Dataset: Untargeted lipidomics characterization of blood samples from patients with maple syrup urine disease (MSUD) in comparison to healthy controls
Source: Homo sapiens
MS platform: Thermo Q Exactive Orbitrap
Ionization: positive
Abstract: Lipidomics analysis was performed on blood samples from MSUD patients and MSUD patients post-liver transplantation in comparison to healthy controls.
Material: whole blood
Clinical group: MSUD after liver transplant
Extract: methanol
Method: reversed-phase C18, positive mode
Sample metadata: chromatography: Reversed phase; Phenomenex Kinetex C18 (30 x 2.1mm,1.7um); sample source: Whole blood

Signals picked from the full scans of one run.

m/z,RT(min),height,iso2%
486.3707,2.16,3.4e4,-
230.1390,2.16,1.8e4,-
271.1521,2.16,1.8e4,-
816.5361,2.19,2.0e5,24
804.5736,2.19,5.7e4,-
772.6119,2.19,5.7e4,-
860.5990,2.19,5.6e4,-
770.5327,2.19,3.9e4,-
758.4970,2.19,3.3e4,-
746.4967,2.19,2.4e4,-
502.4105,2.19,2.3e4,-
772.5113,2.21,2.0e5,-
149.0233,2.21,1.8e5,-
418.3889,2.21,1.3e5,-
850.5214,2.21,1.1e5,-
728.5874,2.21,5.7e4,-
401.3619,2.21,4.3e4,-
421.3285,2.21,2.9e4,-
439.3183,2.21,2.7e4,-
852.5375,2.23,1.2e5,-
423.3448,2.23,9.4e4,-
858.5836,2.23,9.1e4,-
854.5531,2.23,8.1e4,-
399.3463,2.23,6.9e4,-
684.5625,2.23,5.3e4,-
273.1669,2.25,1.9e5,-
819.5167,2.25,1.8e5,-
454.2922,2.25,1.8e5,-
982.5400,2.25,1.4e5,-
836.5418,2.25,1.3e5,-
958.5384,2.25,1.2e5,-
640.5350,2.25,9.0e4,-
261.1482,2.25,8.4e4,-
824.5409,2.25,7.9e4,-
374.3625,2.25,6.3e4,-
357.3360,2.25,5.4e4,-
802.5206,2.25,5.2e4,-
823.5295,2.25,3.9e4,-
907.2592,2.25,2.9e4,-
833.2401,2.25,2.3e4,-
778.6177,2.27,1.6e5,-
596.5090,2.27,1.2e5,-
840.5723,2.27,1.1e5,-
463.3776,2.27,1.0e5,-
802.5549,2.27,7.9e4,-
139.0389,2.27,6.7e4,-
190.0496,2.27,6.2e4,-
260.1168,2.27,5.5e4,-
490.3886,2.27,4.7e4,-
982.2763,2.27,3.7e4,-
183.1016,2.27,3.6e4,-
150.1277,2.27,3.5e4,-
537.4257,2.27,3.1e4,-
742.5013,2.27,3.1e4,-
263.1337,2.27,2.9e4,-
331.0017,2.27,2.4e4,-
230.1750,2.27,2.2e4,-
763.6045,2.29,2.2e5,-
231.1588,2.29,1.5e5,-
154.1419,2.29,1.2e5,-
552.4831,2.29,1.1e5,-
129.0552,2.29,1.1e5,-
147.0650,2.29,1.0e5,-
456.4038,2.29,9.4e4,-
756.5536,2.29,7.9e4,-
189.1119,2.29,7.2e4,-
171.1017,2.29,4.8e4,-
241.1795,2.29,4.8e4,-
156.1495,2.29,4.2e4,-
806.5301,2.29,3.9e4,-
239.1278,2.29,2.7e4,-
180.1018,2.29,2.5e4,-
170.1175,2.29,2.3e4,-
241.2160,2.29,2.1e4,-
782.5317,2.32,1.9e5,-
796.5467,2.32,1.8e5,-
478.1774,2.32,1.7e5,-
371.1011,2.32,1.1e5,-
826.5551,2.32,7.6e4,-
776.5407,2.32,7.0e4,-
758.2206,2.32,5.7e4,-
413.3622,2.32,4.1e4,-
402.3574,2.32,3.7e4,-
253.1907,2.32,2.9e4,-
297.0823,2.32,2.6e4,-
219.0903,2.32,2.4e4,-
251.2003,2.32,2.2e4,-
841.6408,2.34,1.2e5,-
828.5354,2.34,1.1e5,-
842.5888,2.34,1.1e5,-
508.4569,2.34,1.1e5,-
778.5012,2.34,7.3e4,-
844.6030,2.34,6.7e4,-
828.5728,2.34,4.1e4,-
182.1903,2.34,2.8e4,-
1057.2952,2.34,2.3e4,-
239.1640,2.34,2.2e4,-
796.5170,2.36,1.9e5,-
464.4308,2.36,8.6e4,-
463.3527,2.36,6.4e4,-
312.3256,2.36,6.4e4,-
199.1804,2.36,4.1e4,-
195.1379,2.36,3.3e4,-
698.2541,2.36,3.0e4,-
157.1699,2.38,2.2e5,-
167.1542,2.38,2.1e5,-
756.5162,2.38,1.7e5,-
960.5557,2.38,1.7e5,-
782.4951,2.38,1.6e5,-
967.5292,2.38,1.4e5,-
627.5338,2.38,1.1e5,-
140.1262,2.38,1.1e5,-
309.2268,2.38,8.4e4,-
396.3944,2.38,8.2e4,-
269.1856,2.38,7.1e4,-
754.5005,2.38,7.1e4,-
158.1539,2.38,5.4e4,-
156.1383,2.38,5.2e4,-
259.1514,2.38,3.4e4,-
256.1754,2.38,3.2e4,-
227.1276,2.38,3.2e4,-
125.1075,2.38,3.0e4,-
293.1956,2.38,2.7e4,-
274.1707,2.38,2.6e4,-
223.1691,2.38,2.1e4,-
780.5181,2.40,2.2e5,-
730.5009,2.40,8.2e4,-
261.1306,2.40,6.2e4,-
420.4043,2.40,5.7e4,-
331.2088,2.40,5.1e4,-
197.1647,2.40,3.0e4,-
900.5582,2.42,1.6e5,-
283.2013,2.42,3.3e4,-
132.1383,2.44,1.6e5,-
699.5427,2.44,1.3e5,-
734.5314,2.44,8.4e4,-
504.4042,2.44,8.4e4,-
427.3778,2.44,7.2e4,-
762.5061,2.44,6.7e4,-
275.1641,2.44,5.2e4,-
831.5724,2.44,4.3e4,-
152.1069,2.44,4.2e4,-
293.1744,2.44,3.9e4,-
261.1805,2.44,3.7e4,-
246.1698,2.44,3.1e4,-
225.1595,2.44,2.6e4,-
538.4823,2.47,2.2e5,-
712.4902,2.47,2.1e5,-
371.1009,2.47,1.8e5,-
608.4643,2.47,1.6e5,-
732.5169,2.47,1.5e5,-
688.4909,2.47,1.3e5,-
764.5197,2.47,1.3e5,-
256.1840,2.47,8.4e4,-
760.5465,2.47,7.0e4,-
748.5252,2.47,6.9e4,-
463.3777,2.47,6.1e4,-
354.2761,2.47,4.6e4,-
399.3466,2.47,4.5e4,-
326.2536,2.47,3.5e4,-
811.6025,2.47,3.1e4,-
186.1124,2.47,2.9e4,-
196.1331,2.47,2.8e4,-
601.5186,2.49,1.5e5,-
758.5311,2.49,1.0e5,-
445.3672,2.49,5.9e4,-
151.0965,2.49,4.2e4,-
883.5298,2.49,4.2e4,-
674.2306,2.49,3.7e4,-
209.2011,2.49,3.0e4,-
238.0928,2.49,3.0e4,-
752.5210,2.51,2.0e5,-
822.5274,2.51,1.3e5,-
824.5780,2.51,1.0e5,-
832.6144,2.51,4.4e4,-
366.3725,2.53,2.1e5,-
491.3835,2.53,1.2e5,-
239.1486,2.53,7.9e4,-
734.2511,2.53,3.8e4,-
980.2770,2.53,3.6e4,-
343.1537,2.53,2.9e4,-
765.5286,2.55,8.1e4,-
803.6603,2.55,6.7e4,-
685.2027,2.55,6.6e4,-
828.6067,2.55,5.7e4,-
722.5102,2.55,4.1e4,-
981.2776,2.55,3.7e4,-
136.1120,2.55,2.8e4,-
850.5567,2.57,1.5e5,-
804.6055,2.57,1.0e5,-
827.5958,2.57,5.1e4,-
760.2210,2.57,4.1e4,-
327.0776,2.57,3.8e4,-
341.3045,2.59,1.3e5,-
659.5119,2.59,7.2e4,-
760.5828,2.59,5.2e4,-
175.0899,2.59,4.6e4,-
698.2541,2.59,3.9e4,-
930.6038,2.61,1.8e5,-
686.2020,2.61,5.5e4,-
653.5491,2.64,2.0e5,-
820.5466,2.64,1.5e5,-
425.3615,2.64,1.2e5,-
548.4666,2.64,8.9e4,-
225.1959,2.64,4.9e4,-
448.9781,2.64,3.1e4,-
214.1437,2.64,2.9e4,-
153.0910,2.64,2.8e4,-
922.6653,2.64,2.8e4,-
159.1127,2.66,6.6e4,-
538.1625,2.66,4.7e4,-
124.9997,2.66,3.4e4,-
170.1731,2.66,2.8e4,-
798.5625,2.68,2.2e5,-
714.5560,2.68,1.6e5,-
269.2108,2.68,3.3e4,-
777.5833,2.70,2.2e5,-
882.6036,2.70,2.1e5,-
1469.1041,2.70,2.0e5,-
264.2680,2.70,9.0e4,-
612.1825,2.70,5.2e4,-
824.5744,2.72,1.6e5,-
155.1541,2.72,1.6e5,-
343.2948,2.72,1.2e5,-
184.0775,2.74,1.3e5,-
172.1328,2.74,6.0e4,-
623.5018,2.76,1.4e5,-
283.2624,2.76,7.8e4,-
826.5950,2.78,1.2e5,-
184.0678,2.78,6.6e4,-
179.0634,2.84,1.2e5,-
175.0896,2.84,3.6e4,-
300.9455,2.87,5.6e4,-
609.5248,2.89,1.9e5,-
172.1524,2.89,6.7e4,-
327.0079,2.93,1.1e5,-
199.1800,2.93,5.1e4,-
848.6885,2.95,2.1e5,-
872.6471,2.97,2.2e5,-
282.2783,2.99,2.0e5,-
658.5372,2.99,1.5e5,-
1327.8628,3.01,2.2e5,-
170.0964,3.01,1.5e5,-
137.0961,3.01,7.2e4,-
530.9812,3.03,9.0e4,-
184.0816,3.05,2.1e5,-
148.8712,3.05,1.4e5,-
527.4342,3.05,9.6e4,-
368.4247,3.05,9.1e4,-
483.4077,3.05,8.1e4,-
226.1198,3.07,1.5e5,-
168.1747,3.07,7.0e4,-
329.0050,3.12,9.7e4,-
676.2333,3.14,1.2e5,-
477.3685,3.14,1.1e5,-
350.3262,3.14,8.6e4,-
731.6056,3.14,8.5e4,-
506.4412,3.14,7.4e4,-
858.6353,3.16,2.0e5,-
540.5346,3.16,1.3e5,-
615.4857,3.16,8.0e4,-
333.2995,3.16,7.5e4,-
228.2317,3.16,5.5e4,-
300.9460,3.18,1.1e5,-
764.5211,3.18,5.5e4,-
239.1486,3.20,9.6e4,-
377.3256,3.20,9.3e4,-
366.3364,3.20,7.7e4,-
464.9523,3.20,7.6e4,-
814.6242,3.20,7.4e4,-
351.0011,3.20,6.8e4,-
515.0071,3.20,6.1e4,-
382.9489,3.20,4.9e4,-
394.3524,3.22,1.6e5,-
638.5192,3.22,8.9e4,-
546.9555,3.22,7.9e4,-
341.3047,3.22,7.6e4,-
199.0011,3.22,5.2e4,-
612.9840,3.22,5.1e4,-
263.1700,3.24,2.0e5,-
862.6665,3.24,1.8e5,-
464.3731,3.24,1.7e5,-
723.7324,3.24,1.4e5,-
930.7712,3.24,1.2e5,-
448.9781,3.24,1.2e5,-
200.0592,3.24,1.1e5,-
429.2400,3.24,9.2e4,-
450.3403,3.24,7.7e4,-
923.7262,3.24,7.4e4,-
332.3308,3.24,6.8e4,-
245.1857,3.24,6.2e4,-
144.1381,3.24,5.9e4,-
231.1592,3.24,5.3e4,-
163.0754,3.24,5.3e4,-
301.2371,3.24,5.0e4,-
439.3804,3.26,1.4e5,-
413.2658,3.26,1.1e5,-
269.1858,3.26,9.7e4,-
260.1167,3.26,8.7e4,-
617.1795,3.26,8.5e4,-
342.3363,3.26,8.4e4,-
450.3578,3.26,7.8e4,-
274.2737,3.26,7.7e4,-
203.1126,3.28,1.8e5,-
202.0923,3.28,5.3e4,-
279.1480,3.28,3.9e4,-
284.3309,3.28,3.8e4,-
857.7511,3.31,2.0e5,-
154.1420,3.31,1.6e5,-
682.6721,3.31,1.2e5,-
217.1044,3.31,1.2e5,-
273.1670,3.31,1.1e5,-
862.7466,3.31,1.0e5,-
261.1307,3.31,7.4e4,-
219.0903,3.31,6.2e4,-
741.5253,3.31,4.4e4,-
156.1495,3.31,4.2e4,-
213.1596,3.31,4.0e4,-
694.6716,3.33,1.6e5,-
703.5411,3.33,8.2e4,-
813.5478,3.33,5.7e4,-
197.1648,3.33,4.5e4,-
601.4866,3.33,4.5e4,-
887.7562,3.35,8.9e4,-
864.7630,3.35,8.7e4,-
786.6573,3.35,8.3e4,-
752.6877,3.35,7.8e4,-
228.1594,3.35,4.3e4,-
916.7949,3.37,1.8e5,-
262.1498,3.37,5.9e4,-
246.1699,3.37,4.1e4,-
215.1281,3.37,3.5e4,-
914.7799,3.39,1.2e5,-
928.7712,3.41,2.2e5,-
918.8085,3.41,1.1e5,-
358.2409,3.41,6.4e4,-
857.7372,3.46,1.7e5,-
805.7085,3.46,1.1e5,-
912.7634,3.46,9.7e4,-
344.2256,3.46,8.5e4,-
172.1154,3.46,7.5e4,-
330.2096,3.46,4.9e4,-
830.7230,3.48,1.3e5,-
534.4515,3.48,8.3e4,-
516.2082,3.48,6.6e4,-
230.2478,3.48,4.8e4,-
209.2011,3.48,4.5e4,-
139.0753,3.48,4.1e4,-
465.3193,3.48,3.8e4,-
849.6916,3.50,1.8e5,-
205.0859,3.50,5.6e4,-
495.4402,3.52,2.0e5,-
521.4564,3.52,1.8e5,-
799.6735,3.52,1.5e5,-
908.7689,3.52,1.3e5,-
714.5878,3.52,5.0e4,-
246.1334,3.52,4.4e4,-
268.9982,3.54,2.1e5,-
136.1121,3.54,1.2e5,-
212.2010,3.54,1.1e5,-
226.2166,3.54,1.0e5,-
594.4934,3.54,9.6e4,-
548.4674,3.54,7.4e4,-
433.0042,3.54,7.2e4,-
154.1591,3.54,6.4e4,-
269.2472,3.54,6.4e4,-
316.3207,3.54,5.8e4,-
494.4108,3.54,5.6e4,-
144.1382,3.54,5.5e4,-
228.2323,3.54,4.9e4,-
658.5087,3.56,1.8e5,-
166.1591,3.56,1.7e5,-
464.3161,3.56,1.4e5,-
550.4678,3.56,1.0e5,-
790.5888,3.56,9.6e4,-
765.5771,3.56,8.8e4,-
726.5716,3.56,8.5e4,-
834.6125,3.56,6.8e4,-
240.2323,3.56,6.4e4,-
769.6739,3.56,4.2e4,-
198.1853,3.58,2.1e5,-
458.4200,3.58,1.9e5,-
138.1278,3.58,1.6e5,-
478.3319,3.58,1.2e5,-
158.1540,3.58,9.5e4,-
366.9752,3.58,9.0e4,-
464.4309,3.58,9.0e4,-
198.1489,3.58,7.5e4,-
202.9692,3.58,7.5e4,-
382.9488,3.58,6.9e4,-
508.4573,3.58,6.8e4,-
196.1333,3.58,4.9e4,-
351.0016,3.58,4.5e4,-
543.4556,3.60,2.2e5,-
252.2278,3.60,2.2e5,-
215.1792,3.60,2.2e5,-
551.5026,3.60,1.9e5,-
687.5463,3.60,1.9e5,-
259.2417,3.60,1.8e5,-
213.1904,3.60,1.8e5,-
